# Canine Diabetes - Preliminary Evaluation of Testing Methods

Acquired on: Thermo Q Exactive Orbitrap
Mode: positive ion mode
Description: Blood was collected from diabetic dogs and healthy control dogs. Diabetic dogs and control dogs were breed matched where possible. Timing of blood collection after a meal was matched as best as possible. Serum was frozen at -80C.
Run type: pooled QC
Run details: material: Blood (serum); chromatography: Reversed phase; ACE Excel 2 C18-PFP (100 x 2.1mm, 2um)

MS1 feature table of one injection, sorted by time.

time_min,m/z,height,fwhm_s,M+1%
0.06,153.089,4.0e5,1,-
0.06,170.078,4.3e5,2,-
0.06,127.061,3.5e5,1,-
0.06,140.057,3.2e5,1,-
0.06,126.077,3.1e5,2,-
0.06,156.051,3.0e5,1,-
0.06,137.057,2.7e5,1,-
0.06,155.974,2.1e5,1,-
0.06,103.061,2.0e5,1,-
0.06,225.990,2.0e5,1,-
0.06,100.050,1.7e5,1,-
0.06,138.041,1.7e5,1,-
0.06,88.050,1.6e5,1,-
0.06,169.083,1.6e5,1,-
0.06,85.051,1.5e5,1,-
0.06,132.102,1.3e5,1,-
0.06,151.073,1.1e5,1,-
0.06,768.590,6.6e5,1,42
0.06,369.350,6.2e5,1,-
0.06,103.086,6.1e5,1,-
0.06,120.015,6.1e5,1,-
0.06,126.102,5.7e5,1,-
0.06,431.755,5.1e5,1,82
0.06,782.567,4.6e5,1,-
0.06,97.076,4.5e5,1,-
0.06,87.055,4.5e5,1,-
0.06,806.568,4.5e5,1,69
0.06,121.051,3.5e5,1,-
0.06,92.503,3.4e5,1,-
0.06,748.585,3.0e5,1,-
0.06,143.154,2.8e5,1,-
0.06,254.915,2.4e5,1,-
0.06,115.050,2.2e5,1,-
0.06,84.055,1.9e5,1,-
0.06,72.081,1.7e5,2,-
0.06,405.747,1.7e5,1,-
0.06,129.102,1.6e5,1,-
0.06,97.051,1.4e5,1,-
0.06,92.006,1.4e5,1,-
0.06,116.045,1.3e5,1,-
0.06,96.055,1.3e5,1,-
0.06,406.249,5.4e5,1,-
0.06,101.509,5.2e5,1,-
0.06,419.256,5.0e5,1,-
0.06,105.042,4.3e5,1,-
0.06,166.097,4.2e5,1,-
0.06,242.283,4.1e5,1,-
0.06,228.007,3.6e5,1,-
0.06,408.746,3.5e5,1,-
0.06,796.583,3.2e5,1,-
0.06,836.614,3.2e5,1,55
0.06,834.599,3.0e5,1,-
0.06,165.113,3.0e5,1,-
0.06,780.551,2.9e5,1,-
0.06,108.518,2.8e5,1,-
0.06,125.071,2.2e5,1,-
0.06,70.991,2.1e5,1,-
0.06,121.064,1.9e5,1,-
0.06,241.883,1.6e5,1,-
0.06,93.503,1.4e5,1,-
0.06,115.086,1.4e5,1,-
0.06,445.770,1.4e5,1,-
0.06,143.081,1.3e5,1,-
0.06,160.983,1.0e5,1,-
0.07,100.011,7.2e5,1,-
0.07,77.500,6.4e5,1,-
0.07,132.035,6.1e5,1,-
0.07,140.995,5.5e5,1,-
0.07,91.008,5.4e5,1,-
0.07,100.014,5.0e5,2,-
0.07,163.990,4.7e5,1,-
0.07,113.518,4.7e5,1,-
0.07,91.006,4.4e5,1,-
0.07,205.016,3.7e5,1,-
0.07,118.028,3.7e5,1,-
0.07,133.530,3.3e5,1,-
0.07,133.033,3.0e5,1,-
0.07,185.982,2.6e5,1,-
0.07,145.954,2.0e5,1,-
0.07,142.991,1.9e5,1,-
0.07,119.517,1.8e5,1,-
0.07,123.091,1.5e5,1,-
0.07,78.500,1.5e5,1,-
0.07,223.013,1.4e5,1,-
0.07,125.107,1.3e5,1,-
0.07,139.963,8.0e5,1,-
0.07,200.995,7.3e5,1,-
0.07,152.995,6.8e5,1,-
0.07,105.520,6.7e5,1,-
0.07,197.000,6.4e5,1,-
0.07,168.987,5.5e5,1,-
0.07,137.987,5.4e5,2,-
0.07,153.993,5.2e5,1,-
0.07,107.517,5.2e5,1,-
0.07,77.001,4.8e5,1,-
0.07,300.920,4.7e5,1,-
0.07,234.956,4.0e5,1,-
0.07,271.916,3.9e5,1,-
0.07,78.999,3.5e5,1,-
0.07,201.991,3.4e5,1,-
0.07,327.917,3.4e5,1,-
0.07,119.523,3.3e5,1,-
0.07,196.017,3.3e5,1,-
0.07,122.964,3.0e5,1,-
0.07,163.491,3.0e5,1,-
0.07,138.495,3.0e5,1,-
0.07,96.514,2.8e5,1,-
0.07,83.517,2.5e5,1,-
0.07,116.529,2.4e5,1,-
0.07,96.961,2.1e5,1,-
0.07,75.055,1.9e5,6,-
0.07,130.509,1.8e5,2,-
0.07,72.937,1.7e5,1,-
0.07,152.477,1.7e5,1,-
0.07,124.543,1.7e5,1,-
0.07,80.049,1.6e5,12,-
0.07,195.993,7.1e5,1,-
0.07,116.524,5.3e5,1,-
0.07,167.998,4.1e5,1,-
0.07,149.988,3.9e5,1,-
0.07,223.988,3.5e5,2,-
0.07,125.529,3.1e5,1,-
0.07,147.970,3.0e5,1,-
0.07,139.018,2.9e5,3,-
0.07,108.023,2.1e5,1,-
0.07,190.993,1.2e5,5,-
0.07,161.002,1.1e5,4,-
0.07,162.001,1.1e5,3,-
0.07,156.102,9.9e4,12,-
0.08,119.013,3.5e5,1,-
0.08,126.972,2.8e5,1,-
0.08,169.997,1.6e5,2,-
0.08,197.992,1.2e5,2,-
0.08,156.966,1.8e5,7,-
0.08,218.983,1.2e5,5,-
0.08,211.002,1.1e5,8,-
0.08,171.006,1.0e5,7,-
0.09,172.977,2.1e5,11,-
0.10,217.998,1.0e5,7,-
0.11,104.107,5.9e5,21,-
0.12,124.039,1.4e5,8,-
0.12,114.073,1.2e5,9,-
0.12,84.044,1.9e5,30,-
0.12,72.044,1.1e5,18,-
0.12,96.044,9.9e4,26,-
0.12,122.060,1.6e5,30,-
0.12,142.086,1.4e5,17,-
0.12,111.055,1.2e5,33,-
0.13,97.065,4.3e5,18,-
0.13,86.060,3.0e5,33,-
0.13,112.076,1.7e5,30,-
0.13,76.039,1.4e5,28,-
0.13,185.023,6.4e5,15,-
0.13,108.044,2.1e5,14,-
0.13,129.127,1.4e5,12,-
0.13,161.050,1.4e5,13,-
0.13,123.055,1.1e5,30,-
0.13,144.102,1.0e5,16,-
0.15,116.078,3.4e5,13,-
0.15,100.076,2.1e5,34,-
0.15,113.529,1.2e5,11,-
0.15,85.065,6.1e5,16,-
0.15,97.040,1.4e5,24,-
0.16,81.070,2.7e5,20,-
0.16,112.039,2.1e5,24,-
0.16,163.045,1.8e5,15,-
0.16,97.101,1.2e5,23,-
0.16,113.096,6.9e5,19,-
0.16,94.005,4.2e5,18,-
0.16,141.127,3.0e5,23,11
0.17,99.080,5.5e5,17,8
0.17,83.049,2.2e5,19,-
0.17,71.049,1.9e5,17,-
0.17,113.034,1.8e5,34,-
0.18,96.002,1.4e5,18,-
0.18,85.028,4.5e5,33,-
0.18,83.085,2.1e5,21,-
0.18,144.110,1.3e5,21,-
0.19,127.112,6.2e5,24,-
0.19,130.094,2.1e5,18,-
0.19,139.112,4.9e5,30,-
0.19,131.106,1.2e5,28,-
0.20,142.962,1.1e5,4,-
0.20,108.021,1.1e5,19,-
0.20,109.101,4.7e5,26,-
0.20,95.085,2.7e5,22,-
0.20,110.060,1.1e5,29,-
0.21,200.995,7.1e5,30,-
0.21,88.076,6.7e5,33,-
0.21,176.972,4.2e5,33,-
0.21,125.060,3.8e5,32,-
0.21,139.075,3.6e5,32,-
0.21,153.127,2.5e5,32,-
0.21,89.060,1.5e5,21,-
0.21,167.106,1.4e5,31,-
0.21,137.132,1.1e5,27,-
0.21,135.021,1.1e5,17,-
0.21,169.158,1.0e5,26,-
0.21,107.049,1.5e5,19,-
0.21,126.091,1.3e5,29,-
